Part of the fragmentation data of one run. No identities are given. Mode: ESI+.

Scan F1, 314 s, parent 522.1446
high (> 30 %): [109.063, 177.108, 244.944, 251.162, 293.115, 343.218, 363.204, 365.292, 382.248, 460.211, 461.895, 510.028, 519.306, 520.347]

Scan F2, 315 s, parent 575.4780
high (> 30 %): [88.937, 227.120, 243.095, 283.098, 359.033, 369.233, 387.237, 417.223, 479.267, 500.061, 539.320, 541.217, 557.336, 557.372]

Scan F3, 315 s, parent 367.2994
high (> 30 %): [133.101, 236.036, 267.114, 274.946, 279.261, 303.195, 308.250, 327.126, 333.890, 342.378, 345.126, 351.264, 365.182, 365.220]

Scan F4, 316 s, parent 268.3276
high (> 30 %): [131.002, 131.045, 133.106, 203.126, 235.163, 236.780, 255.084]
mid (5–30 %): [135.011]

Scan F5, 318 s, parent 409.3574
high (> 30 %): [96.082, 135.085, 178.095, 195.094, 223.137, 238.062, 261.106, 287.835, 296.192, 299.128, 345.101, 366.906, 396.333, 398.840]

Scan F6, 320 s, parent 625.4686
high (> 30 %): [177.010, 211.931, 245.873, 263.969, 267.075, 277.917, 292.227, 310.235, 311.232, 312.246, 437.176, 451.232, 457.245, 623.470]

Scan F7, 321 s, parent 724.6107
high (> 30 %): [437.191]
mid (5–30 %): [143.112, 205.036, 341.231, 397.205, 404.231, 436.269, 438.198, 439.200, 501.134, 563.334, 568.000, 581.034, 642.997]

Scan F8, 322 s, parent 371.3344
high (> 30 %): [268.265]
mid (5–30 %): [168.798, 201.911, 212.870, 236.132, 252.937, 269.131, 269.265, 289.147, 310.185, 310.231, 353.322, 356.207, 369.320]

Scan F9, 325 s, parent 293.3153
high (> 30 %): [102.090, 140.110, 142.120, 157.109, 160.131, 175.144, 177.002, 193.131, 206.069, 233.081, 272.093, 273.215, 274.217, 291.226]

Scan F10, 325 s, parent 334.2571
high (> 30 %): [95.084, 98.032, 201.925, 217.174, 244.120, 266.208, 271.916, 287.343, 293.166, 294.910, 304.090, 310.087, 313.083, 314.662]

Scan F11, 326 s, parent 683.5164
high (> 30 %): [135.003, 266.214, 347.960, 348.766, 388.466, 437.192, 438.196, 439.198, 441.296, 605.018, 651.339, 669.419, 681.368, 681.401]

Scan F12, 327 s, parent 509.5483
high (> 30 %): [266.209, 321.704, 325.347, 361.201, 423.170, 463.256, 467.815]
mid (5–30 %): [146.166, 171.078, 269.150, 365.106, 386.175, 390.964, 394.869]

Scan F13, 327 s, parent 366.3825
high (> 30 %): [109.100, 111.096, 145.016, 234.919, 243.039, 247.123, 249.154, 270.880, 304.874, 305.128, 364.209]
mid (5–30 %): [75.103]

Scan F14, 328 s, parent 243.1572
high (> 30 %): [143.072, 144.994, 158.947, 175.038, 184.065, 186.881, 196.129, 198.143, 203.986, 220.982, 226.185, 227.210, 228.198, 241.173]

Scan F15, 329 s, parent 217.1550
high (> 30 %): [79.893, 131.970, 174.999, 194.011, 199.943, 215.088, 215.170]
mid (5–30 %): [192.880]

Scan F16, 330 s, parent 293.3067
high (> 30 %): [115.970, 131.000, 131.965, 160.128, 179.809, 208.056, 227.975, 237.264, 250.969, 260.215, 273.220, 275.289, 291.228, 291.258]

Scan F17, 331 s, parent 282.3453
high (> 30 %): [111.084, 118.998, 128.966, 192.071, 196.007, 198.090, 220.941, 221.148, 223.013, 236.129, 238.249, 276.148, 279.089]

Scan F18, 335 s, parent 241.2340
high (> 30 %): [116.981, 117.070, 134.141, 158.957, 198.051, 205.190, 207.173, 211.118, 222.048, 226.180, 233.954, 239.131]

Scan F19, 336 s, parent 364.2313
high (> 30 %): [101.000, 191.055, 213.958, 305.106, 323.127, 323.166, 325.121, 335.106]
mid (5–30 %): [136.922, 240.080, 245.153, 248.178, 322.961, 336.210]

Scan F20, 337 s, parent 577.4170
high (> 30 %): [311.126]
mid (5–30 %): [270.978, 311.002, 316.203, 389.133, 413.242, 470.189, 477.200, 487.790, 507.255, 521.319, 540.436, 563.320, 574.289]

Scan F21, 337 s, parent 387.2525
high (> 30 %): [191.109, 192.877, 237.154, 254.242, 323.118, 329.238, 341.133, 342.141, 382.158]
mid (5–30 %): [173.098, 192.108, 247.210, 366.141, 366.190]

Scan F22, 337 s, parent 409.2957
high (> 30 %): [239.067, 253.916, 262.910, 282.098, 297.156, 308.177, 319.740, 323.236, 331.191, 343.137, 347.997, 369.080, 369.346, 407.185]

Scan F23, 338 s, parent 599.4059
high (> 30 %): [227.945, 258.284, 272.874, 311.128, 315.192, 317.237, 335.076, 339.190, 369.090, 407.044, 501.347, 557.197, 566.034, 597.339]

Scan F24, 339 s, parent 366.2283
high (> 30 %): [126.982, 148.060, 153.126, 154.932, 172.944, 195.099, 279.079, 305.124, 306.109, 311.130, 324.124, 333.258, 347.229, 360.206]

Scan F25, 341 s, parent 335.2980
high (> 30 %): [135.085, 149.096, 196.935, 243.058, 258.280, 277.181, 299.083]

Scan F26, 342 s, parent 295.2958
high (> 30 %): [160.135, 279.195, 293.242]
mid (5–30 %): [142.122, 173.078, 204.091, 212.984, 237.071, 239.153, 241.275, 243.213, 255.971, 277.217, 285.131]

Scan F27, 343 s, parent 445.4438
high (> 30 %): [158.860, 177.000, 230.159, 239.064, 269.164, 283.300, 292.156, 320.296, 324.228, 339.271, 342.261, 409.247, 410.278, 443.221]

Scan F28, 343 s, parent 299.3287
high (> 30 %): [135.977, 194.156, 239.242, 240.250, 257.249, 260.949, 266.286, 267.147, 282.244, 282.286, 283.190, 283.276, 296.786, 297.204]

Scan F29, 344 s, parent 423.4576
high (> 30 %): [320.296, 321.297]
mid (5–30 %): [126.101, 135.115, 239.892, 269.846, 279.016, 295.108, 348.161, 352.066, 377.262, 407.129, 407.161, 417.191]

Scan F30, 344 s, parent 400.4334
high (> 30 %): [97.918, 183.224, 223.881, 237.074, 263.959, 271.139, 274.112, 281.246, 282.279, 285.108, 291.160, 295.963, 358.156, 398.710]

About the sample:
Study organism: Homo sapiens
Acquired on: maXis
Preparation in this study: Moist swabs (50% ethanol), extracted in ethanol-water (1:1); reverse-phase C18 LC, ESI positive, Bruker maXis Impact MS/MS.
Data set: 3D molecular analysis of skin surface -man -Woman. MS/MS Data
